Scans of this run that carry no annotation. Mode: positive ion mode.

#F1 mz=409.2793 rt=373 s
292.2469 (14), 293.2621 (34), 333.3330 (11), 361.3152 (5), 364.3005 (9), 391.4034 (10), 392.3317 (100)

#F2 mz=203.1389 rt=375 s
74.0227 (100), 112.0151 (17), 113.1340 (8), 123.1635 (4), 133.1111 (6), 140.1102 (15), 142.1472 (3), 143.1049 (6), 147.1362 (3), 155.0885 (100), 170.0585 (12), 175.0753 (22), 185.1417 (19)

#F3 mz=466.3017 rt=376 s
115.0764 (9), 121.1521 (8), 123.0314 (8), 157.1378 (12), 223.0636 (7), 227.2853 (8), 353.2984 (11), 369.2253 (15), 381.3218 (10), 385.3577 (12), 387.3563 (8), 392.3620 (9), 393.3562 (9), 403.3202 (29), 404.3045 (9), 408.4068 (51), 419.4066 (65), 420.5096 (13), 421.3694 (42), 434.4525 (8), 448.3500 (100), 449.3304 (85)

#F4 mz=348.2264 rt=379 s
181.0970 (1), 208.1443 (1), 209.1285 (3), 247.1434 (1), 264.1349 (1), 264.1706 (5), 265.1544 (5), 274.1547 (7), 275.1759 (1), 292.2020 (15), 293.1857 (1), 330.2175 (16), 348.2278 (100)

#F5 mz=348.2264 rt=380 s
151.0717 (4), 187.1199 (6), 216.1467 (3), 248.2331 (4), 264.1497 (11), 265.2177 (23), 273.3311 (3), 274.2234 (11), 285.3042 (6), 288.2701 (8), 290.1732 (3), 292.3159 (27), 293.2455 (7), 303.2794 (4), 306.2532 (4), 330.2122 (100), 331.2952 (27)

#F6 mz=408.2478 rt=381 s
292.1967 (100), 332.2507 (27), 360.2686 (13), 361.2704 (5), 363.3208 (6), 390.2911 (5), 391.2629 (4)

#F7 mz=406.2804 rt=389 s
97.0390 (4), 101.0373 (5), 111.0858 (4), 123.0407 (8), 125.1246 (4), 157.1329 (4), 292.2645 (4), 304.2100 (100), 305.2143 (4), 306.2999 (5), 322.3217 (6), 343.3847 (9), 346.3564 (5), 348.3437 (7), 360.2588 (8), 361.3562 (43), 362.2648 (13), 370.4532 (7), 371.4384 (6), 374.3546 (4), 388.3095 (56), 389.3118 (15)

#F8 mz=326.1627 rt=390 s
207.1638 (9), 219.1296 (31), 237.2385 (9), 238.2146 (13), 243.0809 (100), 244.2085 (14), 251.1328 (15), 252.1784 (8), 253.2165 (14), 254.1603 (8), 263.1976 (11), 266.1931 (24), 267.1822 (9), 268.2820 (14), 270.1807 (13), 279.3249 (12), 281.2649 (74), 290.3437 (11), 294.2907 (11), 307.3409 (12), 308.2898 (83), 309.2727 (47)

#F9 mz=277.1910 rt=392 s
112.9945 (4), 123.1193 (6), 137.0272 (6), 145.9524 (4), 148.9768 (15), 155.0078 (8), 165.0822 (4), 181.0643 (5), 194.1409 (6), 201.0867 (5), 203.0256 (27), 205.0244 (31), 207.1260 (5), 217.1929 (14), 219.1098 (11), 221.0495 (37), 231.2722 (11), 235.1531 (7), 241.1853 (7), 245.1712 (5), 249.1397 (6), 259.0963 (100)

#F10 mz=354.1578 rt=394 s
103.0845 (23), 175.1177 (10), 222.1835 (6), 234.2078 (5), 241.2950 (4), 256.1963 (5), 258.2682 (4), 270.2505 (6), 271.1873 (8), 291.3012 (14), 294.2212 (11), 296.3399 (7), 298.2716 (7), 309.3289 (16), 310.2154 (6), 318.1665 (10), 320.3560 (4), 322.2723 (11), 326.3400 (4), 336.2420 (100), 337.3803 (18), 339.3778 (4)

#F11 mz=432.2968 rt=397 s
123.1064 (9), 211.0550 (10), 251.2700 (6), 284.1425 (14), 295.2730 (8), 311.2519 (12), 312.3040 (15), 321.0064 (27), 322.9690 (19), 329.1505 (12), 351.3532 (7), 358.4054 (13), 369.2709 (29), 372.3383 (25), 374.3969 (12), 385.4407 (10), 387.2816 (100), 388.3173 (14), 397.2968 (11), 400.4221 (11), 414.3406 (51), 415.3228 (75)

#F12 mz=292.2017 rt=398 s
128.0457 (5), 163.1701 (6), 164.1158 (5), 170.1606 (8), 179.8921 (5), 209.1646 (75), 210.2148 (6), 216.9797 (4), 218.2350 (14), 219.1824 (4), 232.1977 (11), 233.2299 (12), 236.2388 (6), 246.0151 (12), 247.1447 (5), 248.3054 (9), 250.3140 (8), 257.2955 (6), 260.2617 (26), 273.2617 (6), 274.2145 (100), 275.2874 (17)

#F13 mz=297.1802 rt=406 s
102.0711 (4), 123.0624 (7), 140.1452 (3), 167.0830 (3), 195.0623 (7), 196.0526 (36), 207.1476 (4), 214.1566 (4), 219.1653 (6), 223.1828 (6), 224.1924 (6), 233.1847 (3), 237.0846 (9), 239.1407 (7), 251.1889 (15), 253.1396 (8), 261.2605 (14), 265.2336 (6), 269.1292 (4), 279.1922 (100), 280.2543 (14)

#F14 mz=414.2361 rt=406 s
91.0065 (2), 134.1271 (1), 155.1869 (2), 157.9043 (2), 158.0651 (2), 185.8148 (2), 193.1292 (2), 211.1090 (2), 226.2085 (2), 229.0786 (2), 263.0330 (2), 271.8964 (2), 313.1781 (3), 330.2176 (9), 369.1769 (3), 397.2319 (4), 414.2354 (100)

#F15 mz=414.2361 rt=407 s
169.0531 (7), 229.0287 (9), 253.1141 (8), 256.1340 (8), 293.3305 (11), 298.1362 (7), 312.2891 (15), 313.1453 (19), 326.2092 (6), 330.2165 (41), 333.2640 (17), 351.1820 (39), 354.1165 (12), 355.2934 (8), 356.3922 (7), 367.1891 (7), 368.2654 (7), 369.2623 (30), 379.2325 (9), 382.1917 (6), 396.3404 (36), 397.2374 (100)

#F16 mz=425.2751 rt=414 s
390.2601 (15), 407.3954 (8), 408.2666 (100)

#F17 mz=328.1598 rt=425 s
154.0818 (6), 172.1034 (6), 183.1548 (9), 238.8934 (7), 240.2298 (7), 243.0801 (6), 244.1121 (10), 245.1114 (85), 251.1497 (11), 252.0742 (14), 253.2801 (10), 254.2161 (22), 265.2354 (20), 268.2331 (6), 280.1655 (6), 282.2409 (5), 283.1899 (38), 292.2314 (5), 293.2343 (25), 296.2363 (13), 310.2272 (100), 311.1918 (81)

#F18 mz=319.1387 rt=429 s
97.9786 (15), 109.0999 (21), 111.0804 (19), 128.9539 (42), 137.0948 (19), 141.1670 (14), 146.9888 (14), 149.0597 (100), 151.0814 (15), 155.0612 (17), 163.1130 (20), 189.0907 (20), 248.0611 (14), 261.1456 (22), 273.1480 (17), 277.1898 (61), 283.1351 (16), 301.1782 (32), 301.2179 (24), 304.9227 (15), 308.1208 (18), 312.1029 (18)

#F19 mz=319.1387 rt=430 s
149.1712 (6), 163.0616 (4), 191.1298 (7), 197.2383 (5), 205.1156 (6), 207.1104 (4), 213.1286 (4), 235.1232 (5), 245.1773 (7), 261.2372 (10), 263.2094 (5), 272.2330 (8), 273.1584 (100), 275.2049 (5), 277.2112 (8), 283.2232 (5), 287.3449 (8), 301.1695 (69), 302.2787 (13)

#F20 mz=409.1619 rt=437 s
123.1191 (6), 195.1640 (7), 210.2556 (5), 251.2561 (9), 255.2041 (10), 277.2709 (6), 291.2847 (8), 293.3094 (8), 307.2739 (5), 308.2975 (19), 309.3771 (10), 321.3625 (7), 335.3542 (10), 346.3844 (5), 349.3559 (22), 351.2766 (7), 362.3456 (9), 363.3402 (73), 364.2833 (100), 380.4553 (7), 391.3671 (71), 392.4825 (35)

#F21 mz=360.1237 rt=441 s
167.0717 (3), 277.1719 (13), 278.0528 (5), 297.2180 (5), 315.1952 (10), 325.2709 (4), 328.3340 (4), 342.2518 (100), 343.1935 (9)

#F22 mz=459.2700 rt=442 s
139.1185 (22), 195.1779 (24), 197.0275 (25), 309.1579 (26), 329.3785 (23), 367.3131 (28), 371.2406 (34), 374.2176 (30), 378.1620 (26), 385.2604 (54), 387.3466 (21), 399.2882 (49), 401.2541 (77), 402.3015 (21), 403.3192 (47), 414.0510 (34), 424.3496 (32), 427.3536 (61), 429.2598 (17), 440.6981 (29), 441.3587 (100), 442.4018 (50)

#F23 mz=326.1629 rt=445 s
137.1223 (10), 154.0696 (14), 182.1778 (5), 207.0973 (16), 210.2118 (7), 224.2053 (7), 238.1610 (7), 243.0927 (61), 244.0948 (5), 251.2582 (11), 252.2464 (7), 266.3024 (14), 270.2482 (6), 272.2610 (6), 280.2932 (8), 281.3249 (22), 282.1919 (5), 284.3132 (13), 291.3134 (21), 308.2762 (100), 309.2553 (40), 311.3315 (13)

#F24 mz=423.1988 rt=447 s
277.2033 (100), 377.6611 (5), 378.3094 (22), 405.2773 (12), 406.4174 (7)

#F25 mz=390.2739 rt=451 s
71.1035 (12), 113.1082 (25), 137.1661 (3), 148.9841 (91), 167.0018 (26), 261.2285 (15), 277.1607 (3), 279.1826 (88), 289.2576 (7), 307.3210 (7), 331.1689 (8), 333.3370 (7), 334.3279 (3), 335.1949 (4), 345.2715 (8), 346.2519 (8), 347.3429 (4), 359.3625 (6), 373.2654 (62), 374.3098 (100)

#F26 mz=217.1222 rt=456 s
95.0321 (3), 105.1313 (4), 107.1269 (3), 123.0280 (6), 129.0133 (6), 138.0930 (3), 141.1306 (6), 145.0648 (8), 146.1665 (5), 147.1152 (9), 149.0601 (22), 155.0265 (26), 157.1044 (23), 157.9760 (11), 159.1724 (22), 161.1370 (14), 171.1354 (7), 172.8665 (24), 175.1154 (24), 176.0605 (9), 189.0764 (78), 199.1179 (100)

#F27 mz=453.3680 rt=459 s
208.2634 (4), 210.1657 (63), 226.1853 (19), 227.2854 (28), 244.2010 (24), 393.4040 (6), 395.3337 (4), 408.3912 (19), 417.4873 (8), 435.4067 (100), 436.4657 (33)

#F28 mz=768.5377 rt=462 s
376.2758 (45), 391.3842 (5), 393.3988 (100), 492.1473 (3), 515.3477 (7), 634.3633 (4), 668.2354 (5), 676.0287 (4), 683.5997 (4), 706.6307 (5), 731.2789 (3), 748.5391 (4), 749.9405 (4), 751.4865 (50)

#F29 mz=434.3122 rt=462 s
376.3642 (100), 388.2838 (13), 389.3612 (25), 416.2779 (8)

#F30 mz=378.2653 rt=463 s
292.7844 (6), 293.5945 (48), 294.4901 (100), 302.3929 (15), 303.4282 (65), 359.4882 (86)

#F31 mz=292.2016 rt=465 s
209.1090 (100), 210.0992 (29), 219.2148 (4), 260.2332 (3), 273.2311 (8), 274.1783 (42), 275.1926 (40)

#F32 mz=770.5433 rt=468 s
376.3648 (10), 377.3567 (28), 394.2605 (16), 395.3681 (100), 432.1187 (7), 446.1932 (7), 455.4543 (6), 483.2657 (7), 489.3677 (11), 492.4379 (12), 510.6996 (8), 519.2023 (23), 558.6208 (9), 596.2258 (12), 635.3990 (13), 659.2358 (10), 685.5464 (13), 710.4999 (22), 713.2919 (9), 726.1121 (8), 739.6649 (12), 753.6447 (63)

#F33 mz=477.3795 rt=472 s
102.0346 (100), 376.2881 (19), 377.2733 (14), 378.3466 (4)

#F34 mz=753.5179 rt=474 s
376.2593 (59), 377.2624 (100), 378.2650 (58)

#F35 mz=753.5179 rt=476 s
376.3398 (57), 377.3054 (100), 378.3028 (59)

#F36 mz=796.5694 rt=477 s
223.1435 (7), 398.3493 (58), 399.2859 (100), 405.1392 (10), 421.4669 (50), 483.2679 (16), 486.3120 (6), 504.1926 (6), 520.5962 (11), 555.1561 (10), 571.3723 (6), 579.3413 (11), 606.6599 (8), 640.4872 (6), 667.1367 (8), 690.3835 (15), 697.6586 (12), 734.1929 (6), 738.2924 (24), 770.2626 (10), 774.2326 (14), 779.5651 (9)

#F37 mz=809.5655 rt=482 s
376.3285 (45), 416.2943 (32), 424.9529 (12), 434.3918 (100), 479.5511 (14), 547.6711 (8), 603.9318 (12), 607.4172 (10), 608.4290 (10), 682.3435 (9), 695.5109 (8), 725.3395 (20), 746.5125 (11), 747.5472 (17), 748.5045 (11), 750.7192 (25), 765.3349 (12), 773.5758 (15), 774.7568 (16), 787.8411 (12), 791.4620 (33), 792.3458 (32)

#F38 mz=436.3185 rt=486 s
123.0571 (4), 308.2287 (4), 335.7340 (3), 376.2636 (44), 377.3479 (100), 378.3171 (25), 391.4133 (9), 418.1708 (22), 419.2067 (5)

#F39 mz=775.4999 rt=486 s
398.2409 (58), 399.2444 (100), 400.2471 (57)

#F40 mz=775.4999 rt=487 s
398.3277 (54), 399.3326 (100), 400.3047 (54)

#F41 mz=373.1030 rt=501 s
187.2215 (7), 188.1680 (8), 197.1483 (8), 229.1880 (8), 245.2056 (7), 255.2337 (18), 257.2119 (24), 262.2741 (7), 271.2888 (7), 283.2940 (9), 288.2446 (8), 289.3377 (11), 299.3242 (11), 313.3759 (38), 317.3561 (14), 328.2431 (9), 329.2552 (10), 331.1797 (14), 337.3781 (12), 338.3351 (7), 355.2531 (100), 357.1206 (51)

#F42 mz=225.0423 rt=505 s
109.1071 (10), 113.0237 (4), 119.1587 (5), 123.1473 (5), 137.0677 (10), 141.0855 (10), 149.1520 (21), 151.0829 (8), 155.0175 (4), 165.1825 (6), 167.0774 (36), 169.1213 (20), 179.1342 (10), 180.2098 (5), 183.1560 (14), 189.1758 (19), 195.1223 (4), 197.1487 (9), 207.1278 (100), 208.1941 (8), 209.0210 (56), 211.0181 (13)

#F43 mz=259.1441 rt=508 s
137.0144 (4), 149.0280 (11), 175.1074 (4), 189.1574 (3), 199.0758 (4), 201.1723 (6), 203.0430 (71), 213.0815 (4), 215.1868 (7), 217.0500 (100), 231.1720 (9), 240.1427 (4), 241.1466 (29), 242.1564 (5)

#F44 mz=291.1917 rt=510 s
127.0374 (9), 148.9921 (34), 153.0233 (6), 163.1395 (8), 175.1800 (6), 189.1205 (18), 203.2051 (6), 207.1538 (9), 209.1481 (90), 217.2169 (15), 218.1783 (15), 231.1462 (57), 233.1872 (12), 235.2140 (13), 245.1839 (28), 247.2935 (5), 249.2168 (9), 255.3195 (11), 263.1791 (23), 273.2098 (100), 274.1984 (39), 275.2919 (6)

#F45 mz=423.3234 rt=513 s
377.2627 (19), 378.2650 (100), 423.3218 (18)

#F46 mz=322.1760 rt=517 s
108.9951 (5), 177.1346 (5), 181.1068 (5), 219.1534 (8), 220.1354 (6), 238.1492 (22), 239.2333 (6), 248.0823 (34), 250.2986 (9), 259.2473 (5), 260.3174 (10), 263.2014 (7), 264.3155 (20), 266.2386 (100), 276.2555 (11), 277.2987 (24), 290.3108 (7), 292.2817 (7), 294.1922 (7), 303.2336 (14), 304.3034 (70), 305.1754 (32)

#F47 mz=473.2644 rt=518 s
229.1844 (10), 255.1615 (12), 299.2106 (10), 303.2863 (10), 325.3439 (10), 353.2261 (34), 370.3924 (11), 371.3267 (21), 373.3909 (10), 374.2921 (27), 399.3004 (22), 413.2981 (35), 415.4001 (30), 417.3474 (10), 426.2724 (10), 427.3976 (12), 429.1212 (15), 430.3226 (10), 441.2311 (15), 454.3348 (16), 455.4139 (100), 456.4131 (25)

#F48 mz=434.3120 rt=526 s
123.1388 (3), 150.0186 (3), 163.1583 (4), 173.1943 (4), 210.0986 (4), 322.2630 (4), 323.0285 (6), 324.9795 (5), 333.2406 (5), 334.7950 (24), 338.2616 (3), 344.3960 (3), 374.3638 (5), 376.3275 (100), 378.3620 (4), 388.3371 (6), 389.2465 (7), 390.1538 (5), 402.3232 (3), 404.2669 (3), 416.3274 (29), 417.3690 (16)

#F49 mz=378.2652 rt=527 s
97.0137 (4), 164.9694 (5), 185.7928 (4), 211.0393 (6), 240.0176 (4), 250.2721 (6), 276.1334 (9), 277.1844 (4), 293.2053 (15), 294.1586 (27), 295.2400 (25), 303.1948 (6), 304.3250 (15), 305.2114 (4), 308.2706 (14), 315.2462 (9), 318.2604 (6), 322.3864 (7), 342.2392 (8), 359.3424 (11), 360.2608 (100), 361.2806 (12)

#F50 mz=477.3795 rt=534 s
102.0365 (100), 250.1599 (4), 364.3740 (29), 365.3367 (9), 376.2968 (18), 377.3872 (11), 378.3701 (8), 390.3308 (22), 417.2828 (4), 419.4341 (7), 421.4131 (9), 432.3495 (7), 459.3540 (11), 460.3274 (11)

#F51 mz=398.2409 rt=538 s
223.0460 (7), 226.1659 (6), 228.1155 (7), 253.2852 (11), 263.1335 (7), 266.1753 (8), 298.2345 (7), 310.3192 (10), 313.1792 (7), 317.3084 (11), 322.1919 (9), 324.2749 (14), 335.3332 (69), 338.2552 (26), 340.3645 (16), 341.2530 (7), 352.4070 (16), 353.3939 (24), 366.3180 (8), 379.7284 (19), 380.3770 (100), 381.3280 (84)

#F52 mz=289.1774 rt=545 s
106.0325 (34), 107.0992 (5), 125.0724 (5), 149.0172 (20), 151.0734 (4), 167.1532 (9), 179.1970 (4), 191.2318 (5), 201.2338 (6), 203.1949 (9), 219.1935 (5), 227.2549 (17), 228.2080 (4), 229.1729 (11), 231.2257 (7), 233.1937 (15), 243.2117 (21), 247.1484 (10), 261.1950 (22), 270.2386 (4), 271.1856 (100), 272.1491 (6)

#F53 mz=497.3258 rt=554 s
251.2214 (7), 257.1852 (11), 283.1569 (10), 311.3576 (9), 323.3185 (10), 367.3673 (10), 379.3579 (9), 391.1301 (8), 397.2831 (9), 410.4146 (100), 423.3716 (16), 434.3511 (8), 437.3937 (69), 439.3583 (43), 441.3905 (27), 442.4000 (10), 452.3241 (35), 453.3229 (8), 465.3761 (8), 479.3224 (89), 480.3493 (62), 488.3644 (12)

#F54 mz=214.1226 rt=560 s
86.0417 (4), 88.1252 (4), 122.9958 (5), 127.9985 (4), 138.1188 (3), 142.1470 (12), 158.0850 (29), 163.1592 (3), 170.1679 (6), 172.1472 (5), 178.2159 (3), 179.1905 (26), 181.0974 (3), 186.2080 (15), 196.1586 (100), 197.1078 (29)

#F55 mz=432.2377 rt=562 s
211.0425 (9), 269.2733 (7), 283.2584 (4), 304.3302 (8), 315.3307 (5), 318.9916 (7), 321.0714 (37), 322.3015 (8), 323.0675 (22), 330.2550 (18), 333.3992 (5), 344.1902 (6), 355.2907 (7), 368.6515 (9), 369.2976 (11), 372.2766 (15), 373.3086 (5), 387.3340 (42), 400.3064 (7), 402.7064 (4), 414.4320 (43), 415.3931 (100)

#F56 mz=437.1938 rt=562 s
98.9837 (5), 123.1172 (3), 128.9534 (3), 140.1069 (25), 140.1435 (3), 158.9806 (3), 210.1852 (85), 227.2126 (13), 271.1315 (3), 292.2020 (3), 303.1214 (3), 318.1814 (7), 336.1920 (18), 341.9948 (3), 374.2447 (4), 391.2778 (13), 392.2811 (68), 398.2856 (3), 437.1926 (100)

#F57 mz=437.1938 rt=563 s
123.1516 (3), 140.1282 (7), 183.0978 (4), 210.1537 (38), 227.2246 (9), 228.1728 (16), 281.2024 (4), 310.1952 (3), 323.1921 (4), 336.3147 (14), 363.0551 (4), 377.3390 (9), 379.3813 (5), 391.3182 (21), 392.3164 (100), 401.3924 (4), 404.4390 (5), 405.3135 (8), 419.3991 (48), 420.2957 (19)

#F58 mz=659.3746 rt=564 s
372.3487 (26), 391.8204 (18), 451.2645 (21), 453.1758 (14), 466.5023 (14), 487.4915 (29), 511.4482 (29), 540.6217 (15), 557.3765 (16), 565.2883 (21), 572.5253 (18), 575.2417 (30), 576.6359 (22), 578.1707 (14), 583.2962 (26), 596.4927 (29), 601.3109 (100), 611.4336 (14), 615.2481 (20), 617.4146 (16), 641.2261 (43), 642.2745 (79)

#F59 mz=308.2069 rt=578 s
96.9580 (36), 101.0189 (26), 103.1149 (28), 128.1110 (31), 135.0180 (26), 207.1141 (47), 224.1407 (68), 242.0608 (31), 252.0902 (91), 266.9875 (50), 268.8914 (39), 280.2634 (55), 281.1169 (100), 290.2113 (85), 291.1650 (31)

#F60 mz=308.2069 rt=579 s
159.1530 (6), 164.1530 (5), 176.1670 (5), 184.1731 (12), 206.2054 (4), 207.1818 (12), 225.1814 (5), 234.2115 (8), 237.2166 (6), 248.2697 (16), 249.2716 (8), 250.2278 (10), 252.2242 (21), 261.2653 (6), 262.2776 (7), 263.2380 (16), 266.2954 (6), 267.2934 (5), 273.1419 (7), 276.3262 (20), 290.2429 (100), 291.2954 (29)

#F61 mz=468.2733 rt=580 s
220.9463 (15), 289.2695 (10), 299.0456 (13), 325.3624 (9), 326.2197 (14), 370.3155 (15), 372.2848 (9), 383.2109 (18), 405.3325 (24), 408.0802 (21), 408.9198 (9), 410.3481 (52), 423.2525 (56), 424.0335 (17), 425.1481 (20), 432.3167 (11), 433.4668 (9), 436.3105 (9), 449.4026 (10), 450.2614 (100), 451.4729 (60), 453.3611 (17)

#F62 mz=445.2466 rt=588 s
277.2148 (5), 297.3032 (5), 313.3004 (4), 341.0195 (5), 343.2569 (6), 344.3287 (5), 355.3681 (5), 357.4038 (4), 361.1593 (9), 371.2745 (13), 373.2758 (9), 385.2957 (10), 387.3596 (13), 397.8697 (4), 399.6568 (4), 400.3331 (7), 401.2253 (4), 427.2166 (32), 428.1841 (38), 429.1263 (100), 431.4666 (9), 436.9172 (5)

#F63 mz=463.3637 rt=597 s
209.2173 (3), 277.1295 (4), 351.2663 (3), 361.2288 (5), 376.3755 (100), 390.3344 (4), 405.3439 (11), 407.1860 (28), 418.3805 (6), 445.3780 (49), 446.2421 (27), 455.0205 (5)

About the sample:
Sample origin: Homo sapiens
Mass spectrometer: LTQ Orbitrap Velos
Sample: treatment: icMERS-CoV infection; material: primary lung fibroblasts; time: 0 h; method: lipidomics LC-MS/MS, positive mode, HSS T3, LTQ Orbitrap Velos
Project: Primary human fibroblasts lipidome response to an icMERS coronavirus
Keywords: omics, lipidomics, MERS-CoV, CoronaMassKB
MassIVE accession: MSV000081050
